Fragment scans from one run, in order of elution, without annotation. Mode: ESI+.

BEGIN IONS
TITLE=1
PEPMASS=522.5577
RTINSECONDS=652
184.887 353
270.315 784
388.848 377
441.295 372
455.317 999
456.319 509
464.525 387
485.787 318
503.289 309
520.575 965
END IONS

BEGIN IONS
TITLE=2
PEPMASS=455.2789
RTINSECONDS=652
171.012 440
175.016 440
226.249 999
254.278 610
258.280 381
315.157 788
320.894 415
415.290 449
439.404 440
453.301 381
END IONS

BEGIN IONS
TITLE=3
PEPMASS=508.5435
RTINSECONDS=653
227.957 206
244.139 210
244.948 223
257.316 206
441.296 999
442.302 417
466.534 210
471.091 458
505.228 235
506.360 314
END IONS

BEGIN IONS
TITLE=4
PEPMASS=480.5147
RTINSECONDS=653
107.965 78
258.287 77
271.317 95
315.149 85
373.224 85
432.367 98
440.301 100
441.298 999
442.297 289
443.305 123
END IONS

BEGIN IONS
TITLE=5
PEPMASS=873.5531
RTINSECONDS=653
216.922 173
226.951 160
315.156 145
438.501 663
441.296 999
442.299 337
454.495 198
455.310 998
455.492 129
456.314 275
END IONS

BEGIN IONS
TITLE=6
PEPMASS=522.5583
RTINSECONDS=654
270.275 522
270.315 999
284.295 513
381.305 530
388.856 610
441.293 672
455.313 920
456.831 495
489.764 504
520.581 911
END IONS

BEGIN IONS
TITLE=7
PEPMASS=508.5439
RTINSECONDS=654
226.955 206
256.298 186
259.292 202
270.322 170
383.199 160
441.299 999
442.302 395
491.425 202
506.325 186
506.562 532
END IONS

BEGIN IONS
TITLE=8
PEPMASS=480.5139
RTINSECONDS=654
100.113 110
149.027 88
233.980 81
254.287 97
266.099 86
325.889 85
343.198 95
413.261 90
441.298 999
442.300 335
END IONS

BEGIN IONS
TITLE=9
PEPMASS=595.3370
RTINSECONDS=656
133.100 959
226.951 999
357.222 719
363.935 732
367.229 706
379.236 746
430.907 892
441.293 865
455.314 865
592.391 706
END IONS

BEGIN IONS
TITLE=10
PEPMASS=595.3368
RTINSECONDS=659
184.885 390
246.102 398
259.911 414
320.864 642
324.002 455
327.215 422
429.291 431
492.551 406
525.283 999
560.298 390
END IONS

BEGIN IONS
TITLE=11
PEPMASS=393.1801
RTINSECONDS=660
107.969 810
138.024 672
149.022 810
172.118 775
191.027 827
197.969 672
226.952 999
259.917 689
390.206 775
391.374 810
END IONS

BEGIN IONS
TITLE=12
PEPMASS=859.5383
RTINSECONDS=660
226.950 362
243.944 114
371.152 114
438.502 549
439.502 351
441.297 999
442.301 271
455.312 115
857.635 143
859.539 294
END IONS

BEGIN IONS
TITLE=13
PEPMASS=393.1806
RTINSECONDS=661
108.079 559
110.059 516
120.987 602
149.027 999
172.115 462
204.827 430
276.123 494
348.954 548
356.197 483
391.205 494
END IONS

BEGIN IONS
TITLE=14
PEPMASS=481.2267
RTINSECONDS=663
173.077 173
235.110 158
266.096 228
275.172 167
278.090 158
441.120 188
441.296 999
442.298 598
443.304 212
479.276 264
END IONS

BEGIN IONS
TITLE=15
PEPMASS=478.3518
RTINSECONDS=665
183.061 342
208.046 362
270.973 309
335.192 335
335.793 349
441.297 999
444.285 436
475.101 469
476.297 603
476.484 402
END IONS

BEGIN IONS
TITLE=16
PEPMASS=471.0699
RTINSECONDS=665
116.052 779
172.116 999
173.118 274
226.956 493
265.961 439
288.042 468
468.304 319
469.288 543
469.318 472
469.383 518
END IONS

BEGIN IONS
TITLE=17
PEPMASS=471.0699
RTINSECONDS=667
116.053 403
129.986 737
172.113 581
175.017 366
265.964 727
286.036 492
427.287 392
469.283 999
469.329 586
469.388 717
END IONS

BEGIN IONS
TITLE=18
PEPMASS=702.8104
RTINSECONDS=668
158.963 246
226.951 702
362.926 708
430.914 999
431.918 218
498.895 248
566.886 183
669.459 241
669.965 194
699.425 148
END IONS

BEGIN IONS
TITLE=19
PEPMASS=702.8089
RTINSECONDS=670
150.134 179
158.964 440
226.952 632
271.080 179
294.937 252
362.924 526
430.912 999
431.916 228
498.899 267
566.887 484
END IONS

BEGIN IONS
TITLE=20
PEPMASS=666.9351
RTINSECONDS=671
158.964 331
226.954 999
283.262 510
294.938 352
297.279 418
311.295 719
362.925 606
430.913 668
658.510 382
665.434 413
END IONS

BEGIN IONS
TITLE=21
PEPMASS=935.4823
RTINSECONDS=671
226.951 825
362.930 401
465.229 462
494.563 999
522.601 395
534.257 768
551.241 408
579.260 743
580.269 405
932.627 455
END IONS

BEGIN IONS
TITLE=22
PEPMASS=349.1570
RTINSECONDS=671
129.988 489
207.092 437
218.170 427
265.957 448
292.227 749
303.146 500
314.177 468
347.132 448
347.189 999
347.298 479
END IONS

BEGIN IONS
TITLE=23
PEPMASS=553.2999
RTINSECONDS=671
420.886 119
424.098 106
442.218 112
497.279 999
498.284 354
499.284 160
550.625 581
551.356 507
551.632 396
551.690 114
END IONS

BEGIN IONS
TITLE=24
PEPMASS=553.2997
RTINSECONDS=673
226.949 185
254.286 143
419.231 101
441.217 259
482.531 106
497.277 999
498.286 424
550.625 409
551.352 725
551.631 361
END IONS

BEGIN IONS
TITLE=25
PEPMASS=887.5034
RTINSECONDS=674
226.951 469
441.294 546
455.316 453
469.324 326
494.566 408
495.568 265
533.254 483
606.279 504
607.286 999
885.579 870
END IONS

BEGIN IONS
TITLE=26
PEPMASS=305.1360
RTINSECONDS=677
108.079 375
158.878 339
174.123 366
207.091 357
234.970 384
264.227 366
303.109 740
303.139 999
303.198 713
303.235 339
END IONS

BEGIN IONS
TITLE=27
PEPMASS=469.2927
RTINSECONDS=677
116.054 487
128.143 417
172.114 999
428.282 331
441.893 276
463.326 276
466.532 487
466.814 271
467.192 331
467.235 417
END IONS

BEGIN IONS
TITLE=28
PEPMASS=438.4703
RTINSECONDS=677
132.987 849
187.113 733
215.261 766
274.005 716
301.174 999
311.920 733
371.160 916
393.289 733
416.884 783
423.323 749
END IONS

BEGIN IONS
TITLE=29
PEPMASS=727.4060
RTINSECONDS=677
252.874 307
333.170 307
453.952 231
589.467 367
685.435 999
686.435 482
687.417 401
688.500 231
723.536 226
725.686 243
END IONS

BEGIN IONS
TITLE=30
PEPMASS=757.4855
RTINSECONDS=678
103.848 467
158.967 889
226.944 999
362.931 577
420.877 678
494.581 495
614.353 495
755.446 733
755.694 550
755.812 586
END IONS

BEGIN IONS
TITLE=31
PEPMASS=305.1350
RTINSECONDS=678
70.960 307
129.988 335
167.897 258
172.100 247
188.987 291
263.145 263
272.289 219
303.141 999
303.190 335
303.236 263
END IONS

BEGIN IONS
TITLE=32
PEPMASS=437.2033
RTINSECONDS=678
149.026 658
215.265 569
216.932 721
300.963 683
317.210 607
361.107 569
371.153 582
402.238 683
434.170 582
434.294 999
END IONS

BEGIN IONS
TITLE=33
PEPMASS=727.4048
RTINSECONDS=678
129.983 328
150.129 423
158.964 391
226.946 439
319.905 349
524.838 412
685.439 999
686.444 972
687.445 730
725.421 349
END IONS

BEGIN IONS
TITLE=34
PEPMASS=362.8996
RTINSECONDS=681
129.987 88
158.964 999
217.154 129
226.950 776
227.953 146
268.307 100
269.312 121
293.169 106
294.219 119
361.275 111
END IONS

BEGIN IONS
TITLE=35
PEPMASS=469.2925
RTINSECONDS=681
150.134 623
172.114 999
226.947 806
242.987 623
265.964 537
314.341 569
466.532 946
467.106 580
467.322 827
467.526 816
END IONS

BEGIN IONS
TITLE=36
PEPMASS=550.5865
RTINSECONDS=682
118.025 563
196.957 495
226.950 999
243.859 533
254.281 601
298.338 572
354.905 611
481.259 863
547.362 543
548.355 543
END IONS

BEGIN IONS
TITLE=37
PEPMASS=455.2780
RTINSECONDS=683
141.134 220
185.990 280
352.280 245
385.184 439
413.269 330
436.211 260
451.429 225
452.517 834
453.181 270
453.521 999
END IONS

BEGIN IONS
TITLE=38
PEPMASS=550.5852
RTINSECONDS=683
107.965 816
133.087 774
155.069 746
236.904 718
282.309 957
299.349 718
464.522 844
481.262 830
547.493 914
548.354 999
END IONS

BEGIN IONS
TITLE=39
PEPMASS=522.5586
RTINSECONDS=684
150.127 386
184.895 413
270.311 553
385.176 553
389.858 513
441.296 999
455.312 900
503.314 427
519.344 540
520.579 680
END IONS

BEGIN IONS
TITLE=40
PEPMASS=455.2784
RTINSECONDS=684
107.082 199
257.255 199
300.977 209
318.241 214
329.177 214
452.300 472
452.521 999
453.320 204
453.380 283
453.523 338
END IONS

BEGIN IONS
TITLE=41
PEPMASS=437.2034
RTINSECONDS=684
116.057 945
165.007 594
185.887 608
204.087 675
214.252 702
320.861 999
368.076 877
371.168 958
372.164 634
434.285 824
END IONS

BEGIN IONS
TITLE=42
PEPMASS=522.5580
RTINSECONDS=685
184.887 596
241.279 447
270.319 999
271.320 675
453.166 517
455.296 561
477.400 473
520.544 728
520.581 789
520.769 500
END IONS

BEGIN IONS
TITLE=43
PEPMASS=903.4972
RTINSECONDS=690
226.951 426
460.221 331
492.251 199
519.236 354
520.245 965
521.246 322
575.257 222
606.279 999
607.280 244
635.288 188
END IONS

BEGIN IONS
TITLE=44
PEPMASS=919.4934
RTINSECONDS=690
226.951 440
460.214 275
506.263 424
534.259 481
536.233 305
559.240 277
605.278 272
620.309 274
622.274 258
917.577 999
END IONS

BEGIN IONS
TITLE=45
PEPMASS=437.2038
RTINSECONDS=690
138.059 511
234.004 511
251.140 855
301.989 522
315.090 555
371.151 533
434.276 755
434.306 999
435.217 777
435.305 899
END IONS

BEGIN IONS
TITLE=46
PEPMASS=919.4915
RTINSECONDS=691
477.122 515
491.098 592
506.111 999
507.120 447
534.101 613
563.095 628
578.116 488
604.082 545
620.114 479
917.303 967
END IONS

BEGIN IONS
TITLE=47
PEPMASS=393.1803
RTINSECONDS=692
158.915 999
160.066 472
175.902 582
222.957 417
226.879 878
368.813 439
390.120 406
390.194 494
391.028 439
391.201 461
END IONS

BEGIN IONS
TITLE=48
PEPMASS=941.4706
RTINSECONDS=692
226.885 197
362.821 210
494.417 999
495.417 485
522.441 359
523.448 155
558.050 179
559.059 189
586.070 163
659.086 218
END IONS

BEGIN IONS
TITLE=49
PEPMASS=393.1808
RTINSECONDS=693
149.935 842
172.006 803
222.991 764
226.812 744
265.803 823
348.004 999
350.953 744
390.027 823
390.957 979
391.056 862
END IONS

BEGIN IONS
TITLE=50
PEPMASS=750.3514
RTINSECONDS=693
226.819 199
243.937 77
286.146 79
441.017 101
708.952 999
709.954 498
710.948 312
711.951 286
712.957 162
748.112 86
END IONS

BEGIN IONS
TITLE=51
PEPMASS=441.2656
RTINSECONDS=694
149.946 317
162.898 365
204.968 331
244.904 365
370.942 689
423.947 345
437.976 496
438.019 613
438.230 372
439.244 999
END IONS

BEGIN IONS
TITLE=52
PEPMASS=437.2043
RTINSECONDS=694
115.985 432
161.940 443
229.971 453
252.728 577
313.677 463
356.950 546
370.933 999
398.977 793
434.027 669
434.915 443
END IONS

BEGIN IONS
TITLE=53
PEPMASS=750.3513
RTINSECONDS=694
362.734 60
441.060 62
495.261 65
548.963 74
692.951 64
694.933 60
708.951 999
709.959 434
710.950 524
711.951 291
END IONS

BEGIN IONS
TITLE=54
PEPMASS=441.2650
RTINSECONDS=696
274.943 369
341.001 437
399.003 672
401.046 445
423.063 462
437.975 999
438.012 487
438.245 470
438.982 395
439.248 663
END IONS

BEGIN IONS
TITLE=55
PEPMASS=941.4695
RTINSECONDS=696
226.813 809
494.267 999
495.269 418
522.278 374
523.279 362
536.905 403
537.905 263
584.891 265
922.973 244
923.989 249
END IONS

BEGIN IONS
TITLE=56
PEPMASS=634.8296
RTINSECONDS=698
158.866 430
226.815 811
283.085 144
362.709 999
363.705 140
430.652 941
498.604 630
505.577 125
568.963 311
633.156 138
END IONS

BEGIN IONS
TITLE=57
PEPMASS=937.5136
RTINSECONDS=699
226.815 842
362.711 294
494.264 999
495.263 503
499.916 287
522.282 372
536.901 467
556.886 287
557.893 389
922.977 304
END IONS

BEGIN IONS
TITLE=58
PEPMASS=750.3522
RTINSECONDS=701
692.928 52
693.935 28
694.932 32
708.954 999
709.957 494
710.954 509
711.954 226
712.961 40
END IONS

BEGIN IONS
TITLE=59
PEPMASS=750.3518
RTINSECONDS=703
226.813 25
692.928 39
693.934 25
708.954 999
709.955 444
710.952 528
711.952 196
712.955 50
END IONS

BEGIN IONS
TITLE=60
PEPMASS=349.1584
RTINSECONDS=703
144.914 363
157.906 454
158.865 372
213.824 400
214.866 482
265.796 427
281.018 391
309.013 363
346.926 999
347.057 372
END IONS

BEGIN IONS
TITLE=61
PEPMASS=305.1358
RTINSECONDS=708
109.070 224
212.167 256
237.060 224
287.115 365
300.156 230
303.012 999
303.037 480
END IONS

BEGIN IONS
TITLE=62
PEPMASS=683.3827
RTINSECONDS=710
226.952 575
226.984 586
243.952 608
294.945 586
430.083 869
617.520 782
679.662 738
680.468 597
681.412 999
681.503 586
END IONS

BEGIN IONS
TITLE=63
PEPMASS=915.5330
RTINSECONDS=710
494.563 999
495.567 615
496.571 346
506.262 291
519.224 354
535.237 340
536.239 315
563.268 256
578.281 370
622.277 287
END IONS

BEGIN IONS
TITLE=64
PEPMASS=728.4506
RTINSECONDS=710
370.327 211
405.126 222
591.500 219
592.484 215
594.944 211
685.431 972
686.435 394
725.537 293
726.309 207
728.457 999
END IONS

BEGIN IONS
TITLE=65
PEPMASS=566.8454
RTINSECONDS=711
158.965 406
226.949 999
227.952 169
294.940 214
352.391 108
362.926 493
430.913 455
498.891 155
510.559 118
563.375 125
END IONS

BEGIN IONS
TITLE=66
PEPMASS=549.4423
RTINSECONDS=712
150.125 525
194.971 508
226.979 439
264.929 430
268.296 542
271.320 439
343.135 465
481.257 628
508.541 999
547.595 749
END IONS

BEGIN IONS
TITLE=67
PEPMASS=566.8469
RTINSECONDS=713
158.965 239
226.953 366
294.941 260
362.927 999
363.940 102
430.918 417
538.232 98
564.297 129
564.610 193
565.336 105
END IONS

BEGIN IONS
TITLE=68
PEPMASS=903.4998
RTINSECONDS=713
158.967 286
226.952 999
294.939 204
362.925 454
430.915 267
575.267 363
624.294 322
625.307 307
702.858 207
901.573 526
END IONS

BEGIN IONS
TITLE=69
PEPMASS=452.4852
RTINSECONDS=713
123.119 924
135.005 867
181.943 867
214.253 924
228.965 810
245.180 810
254.218 999
313.934 867
316.155 961
340.749 829
END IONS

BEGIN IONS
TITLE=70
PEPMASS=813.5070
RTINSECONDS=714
150.132 109
226.952 70
265.960 107
489.392 75
534.263 485
535.271 999
536.275 282
537.273 98
809.534 78
810.638 75
END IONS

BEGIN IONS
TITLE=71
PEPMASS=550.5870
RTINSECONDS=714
191.031 414
246.116 444
296.330 414
298.350 518
464.518 459
481.264 836
508.545 999
544.384 414
547.303 473
548.599 621
END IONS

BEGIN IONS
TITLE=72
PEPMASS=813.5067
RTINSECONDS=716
150.127 170
226.954 152
430.908 62
494.564 76
534.262 328
535.271 999
536.272 438
536.362 64
537.271 97
811.579 77
END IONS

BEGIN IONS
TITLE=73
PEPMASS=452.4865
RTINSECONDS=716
156.988 652
175.038 666
231.105 624
252.881 624
297.073 680
303.084 680
317.926 610
355.916 680
381.290 999
450.279 652
END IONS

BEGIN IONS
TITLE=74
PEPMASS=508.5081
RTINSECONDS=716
155.072 858
222.117 545
256.264 999
284.298 636
325.176 706
440.182 616
441.290 848
469.325 797
471.111 666
505.531 807
END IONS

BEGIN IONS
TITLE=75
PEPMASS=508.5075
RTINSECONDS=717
226.961 717
256.268 847
284.296 847
285.299 684
326.339 782
437.238 999
441.290 652
442.303 825
471.108 717
506.562 717
END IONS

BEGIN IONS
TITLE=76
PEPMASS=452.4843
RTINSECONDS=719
69.977 478
137.135 554
214.252 554
316.150 543
381.300 847
382.295 565
413.213 478
413.261 999
419.256 532
450.739 619
END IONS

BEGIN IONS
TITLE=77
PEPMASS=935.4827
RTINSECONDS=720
226.949 397
503.241 539
504.243 313
522.592 259
537.222 999
607.254 313
659.282 600
660.283 455
693.289 411
694.286 264
END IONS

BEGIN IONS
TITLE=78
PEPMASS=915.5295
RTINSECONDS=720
226.951 484
362.926 294
494.563 999
495.567 382
531.232 364
534.253 257
577.273 609
591.256 484
620.299 304
637.290 302
END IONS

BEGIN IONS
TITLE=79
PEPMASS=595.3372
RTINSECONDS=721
158.966 616
221.135 697
226.951 999
287.156 639
312.192 627
457.326 685
509.288 627
524.830 651
530.513 616
540.899 662
END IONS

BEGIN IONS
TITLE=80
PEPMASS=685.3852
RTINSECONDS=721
150.129 130
226.951 314
379.925 118
447.896 134
496.270 111
617.508 138
664.456 86
665.453 129
683.432 999
683.631 100
END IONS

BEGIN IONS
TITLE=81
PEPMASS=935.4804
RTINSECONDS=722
226.952 348
271.077 204
503.244 999
504.250 407
537.231 421
613.240 205
659.286 374
660.290 280
693.290 270
694.303 175
END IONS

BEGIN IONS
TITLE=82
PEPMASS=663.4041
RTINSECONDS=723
226.952 142
311.293 142
335.301 211
383.141 207
439.205 504
440.209 279
495.268 999
496.268 390
551.324 513
607.390 262
END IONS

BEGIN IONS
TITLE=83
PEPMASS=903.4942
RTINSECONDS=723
226.953 999
245.102 290
283.267 244
591.264 517
634.879 307
770.844 254
825.532 242
853.527 316
885.552 369
886.556 254
END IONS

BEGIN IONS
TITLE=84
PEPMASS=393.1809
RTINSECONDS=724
172.116 937
197.117 937
226.946 856
257.069 999
258.180 714
265.964 714
330.120 978
337.145 856
351.147 775
391.191 877
END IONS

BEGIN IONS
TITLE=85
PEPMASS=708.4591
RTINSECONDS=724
439.203 250
440.206 77
495.266 999
496.269 356
551.329 475
552.331 150
607.391 174
608.398 85
663.453 560
664.456 293
END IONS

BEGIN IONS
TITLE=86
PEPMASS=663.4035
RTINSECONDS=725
383.141 250
384.137 125
439.203 977
440.207 412
495.265 999
496.267 598
551.325 162
552.331 350
607.391 524
608.391 370
END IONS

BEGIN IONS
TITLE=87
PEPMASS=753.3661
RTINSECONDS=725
94.064 124
226.950 82
685.435 999
686.439 433
687.438 127
709.377 151
710.381 77
711.373 63
750.472 59
750.535 59
END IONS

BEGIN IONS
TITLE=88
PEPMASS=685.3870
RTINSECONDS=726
664.456 719
683.436 999
END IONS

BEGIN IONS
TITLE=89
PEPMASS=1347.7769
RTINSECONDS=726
226.957 47
499.691 36
622.210 39
683.385 38
685.437 999
686.437 525
687.441 86
1015.849 42
1298.780 48
1335.699 39
END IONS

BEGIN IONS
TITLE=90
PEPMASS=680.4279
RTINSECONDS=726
439.203 302
440.208 124
495.267 921
496.268 268
551.327 290
552.329 135
607.388 171
663.453 999
664.456 532
665.460 161
END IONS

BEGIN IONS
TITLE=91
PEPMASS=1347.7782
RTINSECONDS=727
226.948 53
362.933 72
685.434 999
685.591 60
686.437 291
687.438 242
688.448 82
704.452 59
869.825 54
916.845 75
END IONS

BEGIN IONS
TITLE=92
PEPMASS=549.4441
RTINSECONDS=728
90.979 155
243.952 140
256.312 142
268.299 172
282.317 243
481.267 314
508.544 302
547.306 152
547.333 208
547.504 999
END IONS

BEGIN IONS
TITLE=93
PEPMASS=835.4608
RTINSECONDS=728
173.078 999
174.086 74
226.950 245
265.960 81
362.927 83
566.888 105
634.880 75
702.866 132
770.849 65
771.483 60
END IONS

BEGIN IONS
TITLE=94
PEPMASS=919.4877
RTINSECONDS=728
226.884 266
257.022 999
257.060 195
261.053 316
591.078 349
592.086 223
638.115 204
915.319 353
916.328 329
917.310 192
END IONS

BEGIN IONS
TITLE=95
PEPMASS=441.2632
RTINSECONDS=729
107.935 524
122.056 524
170.954 548
173.072 512
253.007 536
259.023 500
371.066 609
371.114 512
439.107 999
439.373 609
END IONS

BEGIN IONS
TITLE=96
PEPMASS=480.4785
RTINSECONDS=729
116.070 252
226.883 356
256.189 999
284.214 233
316.066 247
411.037 287
431.222 223
441.162 594
442.166 307
477.368 317
END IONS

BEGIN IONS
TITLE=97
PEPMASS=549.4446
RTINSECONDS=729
226.878 134
282.231 222
283.229 114
284.210 123
311.107 138
481.125 250
508.391 349
547.221 143
547.339 999
547.428 226
END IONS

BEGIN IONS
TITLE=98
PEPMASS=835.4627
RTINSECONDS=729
158.916 101
173.026 999
226.885 491
294.861 134
430.785 141
498.745 105
566.721 117
634.684 120
702.654 115
832.412 109
END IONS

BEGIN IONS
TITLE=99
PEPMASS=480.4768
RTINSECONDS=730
165.993 312
174.013 338
228.095 411
229.095 260
256.112 999
257.113 291
342.959 250
412.754 250
441.026 983
442.039 375
END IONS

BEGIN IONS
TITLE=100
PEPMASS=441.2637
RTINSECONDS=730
226.822 504
236.851 422
243.794 733
314.986 477
353.140 513
355.008 458
370.928 623
437.965 999
438.878 550
438.994 477
END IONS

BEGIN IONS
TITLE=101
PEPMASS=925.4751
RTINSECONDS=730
226.814 999
260.976 737
494.266 770
591.914 954
592.912 636
677.897 552
787.367 486
892.981 524
921.448 586
923.003 474
END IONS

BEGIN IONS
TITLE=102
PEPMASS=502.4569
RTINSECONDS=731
158.871 322
226.815 752
254.134 354
258.906 335
286.867 322
431.092 348
431.678 322
436.972 632
459.008 310
500.233 999
END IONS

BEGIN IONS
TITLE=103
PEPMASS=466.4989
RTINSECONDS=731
148.933 564
172.007 635
228.824 799
265.796 787
427.025 952
463.004 999
463.023 717
463.512 611
464.509 576
464.957 576
END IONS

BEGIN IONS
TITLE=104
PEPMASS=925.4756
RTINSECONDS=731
226.817 999
243.802 281
362.711 309
494.270 480
522.276 264
591.900 731
592.906 772
595.992 364
921.009 395
922.014 329
END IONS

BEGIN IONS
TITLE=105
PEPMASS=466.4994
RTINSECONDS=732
150.044 766
161.001 666
172.012 988
226.813 844
242.096 999
265.801 899
270.150 744
378.928 633
427.024 844
463.503 988
END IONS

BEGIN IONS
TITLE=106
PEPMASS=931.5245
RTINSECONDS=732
226.815 179
522.274 185
536.905 215
564.903 305
580.869 160
592.911 271
658.887 999
692.889 219
927.985 181
928.006 158
END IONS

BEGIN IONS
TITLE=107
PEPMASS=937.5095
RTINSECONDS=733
226.816 121
522.283 164
536.901 385
537.910 122
538.915 97
612.873 169
658.885 999
659.889 416
660.891 148
698.854 151
END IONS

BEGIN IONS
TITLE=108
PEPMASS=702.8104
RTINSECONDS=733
158.868 490
226.815 722
294.756 113
362.709 302
430.656 999
431.667 140
494.959 164
699.061 150
700.988 134
701.146 140
END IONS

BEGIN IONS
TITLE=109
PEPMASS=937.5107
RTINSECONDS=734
226.814 115
522.282 213
523.288 90
536.901 476
537.897 149
612.869 256
658.887 999
659.888 367
698.857 252
699.858 98
END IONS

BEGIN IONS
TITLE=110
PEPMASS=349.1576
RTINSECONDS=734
243.795 370
279.029 350
305.065 509
306.035 360
346.916 999
346.955 400
347.039 719
347.067 429
END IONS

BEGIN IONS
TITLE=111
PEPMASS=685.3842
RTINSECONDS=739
158.870 118
160.869 114
221.953 130
226.818 257
249.005 121
379.683 174
415.023 134
441.088 123
683.019 999
683.214 158
END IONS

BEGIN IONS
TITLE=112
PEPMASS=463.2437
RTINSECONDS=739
127.037 524
158.868 456
226.818 640
329.043 475
419.056 892
420.054 456
428.321 534
429.482 456
433.738 485
461.024 999
END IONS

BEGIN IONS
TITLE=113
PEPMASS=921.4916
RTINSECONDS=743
531.077 182
532.087 177
542.067 195
559.070 262
591.082 999
592.084 493
677.098 242
678.096 182
917.317 280
919.281 829
END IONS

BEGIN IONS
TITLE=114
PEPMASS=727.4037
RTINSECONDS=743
125.999 287
226.883 341
295.860 217
311.191 225
429.278 225
522.439 239
524.684 230
553.221 234
685.228 999
686.227 632
END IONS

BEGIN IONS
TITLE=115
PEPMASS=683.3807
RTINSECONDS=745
130.157 705
150.125 845
158.964 910
190.120 794
226.951 999
401.968 653
447.889 845
482.997 756
574.842 666
633.478 705
END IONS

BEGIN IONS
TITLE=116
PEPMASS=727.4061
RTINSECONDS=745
226.952 523
373.258 230
474.114 186
591.496 199
657.359 243
685.433 999
686.441 233
686.563 196
687.437 209
725.649 186
END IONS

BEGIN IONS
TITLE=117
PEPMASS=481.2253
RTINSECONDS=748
148.935 526
217.104 473
226.951 999
228.261 536
243.941 936
256.264 463
258.275 431
324.339 694
441.297 747
442.300 873
END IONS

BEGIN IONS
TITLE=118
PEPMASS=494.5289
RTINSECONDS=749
135.004 248
158.961 184
226.950 999
242.283 279
243.287 254
270.311 386
295.035 184
362.924 334
492.291 270
492.600 199
END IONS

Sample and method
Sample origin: Cyanobacteria
Mass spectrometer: maXis
Preparation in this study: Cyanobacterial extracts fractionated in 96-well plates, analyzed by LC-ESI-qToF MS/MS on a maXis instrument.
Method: LC-ESI-qToF MS/MS, maXis
Data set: Cyanobacteria
